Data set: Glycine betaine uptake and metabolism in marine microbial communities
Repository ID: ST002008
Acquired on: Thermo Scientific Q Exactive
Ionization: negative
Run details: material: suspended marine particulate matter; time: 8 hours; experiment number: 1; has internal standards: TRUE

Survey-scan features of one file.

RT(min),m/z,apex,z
8.41,346.8718,1.5e5,-
8.41,348.8698,1.4e5,-
8.43,163.8957,1.3e5,-
8.43,255.7358,1.3e5,-
8.44,90.9702,3.2e5,-
8.44,96.0080,1.3e5,-
8.44,173.0823,1.0e5,-
8.46,91.0290,6.6e5,-
8.46,65.0133,3.5e5,-
8.46,81.0446,2.6e5,-
8.46,186.0780,2.5e5,-
8.46,150.0664,2.3e5,-
8.46,107.0240,2.3e5,-
8.46,122.0349,2.1e5,-
8.46,215.7813,2.1e5,-
8.46,189.0775,1.7e5,-
8.46,162.0664,1.5e5,-
8.47,213.7836,3.5e5,-
8.47,138.8742,3.0e5,-
8.47,211.7858,1.5e5,-
8.49,60.9569,3.1e5,-
8.49,125.8989,1.7e5,-
8.49,136.0394,1.3e5,-
8.50,110.0348,1.6e5,-
8.50,88.0028,1.1e5,-
8.52,139.0156,1.7e5,-
8.52,111.0552,1.5e5,-
8.54,82.0286,4.5e5,-
8.54,92.0242,3.8e5,-
8.54,136.8765,2.6e5,-
8.54,99.0188,2.0e5,-
8.54,95.0239,2.0e5,-
8.55,114.9351,2.4e5,-
8.57,171.8307,4.4e5,-
8.57,182.9294,3.2e5,-
8.58,194.9053,1.7e5,-
8.58,173.8281,1.5e5,-
8.58,74.9607,1.2e5,-
8.60,137.8908,3.1e5,-
8.60,61.0049,2.9e5,-
8.60,60.9787,2.2e5,-
8.60,164.0345,1.7e5,-
8.60,172.8413,9.5e4,-
8.62,116.9274,5.9e5,-
8.62,61.0270,3.3e5,-
8.63,61.0168,4.0e5,-
8.63,132.8992,3.7e5,-
8.63,159.9046,3.2e5,-
8.63,61.9982,2.1e5,-
8.65,164.8386,2.8e5,-
8.65,162.8417,2.0e5,-
8.65,166.8350,2.0e5,-
8.65,153.8677,2.0e5,-
8.65,170.8325,1.4e5,-
8.65,256.2363,1.0e5,-
8.66,60.8696,6.5e5,-
8.66,174.8602,2.0e5,-
8.66,182.8561,1.4e5,-
8.66,184.9266,1.0e5,-
8.66,256.0595,9.4e4,-
8.68,151.0252,2.6e5,-
8.68,257.9392,1.8e5,-
8.68,129.0911,1.0e5,-
8.71,208.9342,2.8e5,-
8.71,306.9308,1.9e5,-
8.71,282.9391,1.2e5,-
8.71,367.9678,1.1e5,-
8.71,379.9684,9.6e4,-
8.73,120.0556,3.8e5,-
8.73,118.0400,3.7e5,-
8.73,121.0509,3.5e5,-
8.73,171.0668,3.1e5,-
8.73,131.0353,3.0e5,-
8.73,130.0400,2.9e5,-
8.73,133.0509,2.8e5,-
8.73,157.0511,2.6e5,-
8.73,150.0664,2.6e5,-
8.73,186.0779,2.4e5,-
8.73,105.0446,2.4e5,-
8.73,61.0267,2.3e5,-
8.73,173.0822,1.8e5,-
8.73,175.0618,1.7e5,-
8.73,342.8949,1.5e5,-
8.73,162.0665,1.4e5,-
8.73,381.9656,1.3e5,-
8.73,89.0232,1.3e5,-
8.73,340.8977,1.1e5,-
8.73,378.9664,1.1e5,-
8.74,134.8640,5.8e5,-
8.74,189.0156,3.1e5,-
8.74,180.8589,2.8e5,-
8.74,365.9708,2.2e5,-
8.74,177.8592,1.7e5,-
8.74,212.9477,1.6e5,-
8.74,188.0924,1.2e5,-
8.74,157.0116,9.2e4,-
8.74,210.8419,8.8e4,-
8.76,60.8695,6.6e5,-
8.76,304.9335,1.5e5,-
8.77,61.0173,3.9e5,-
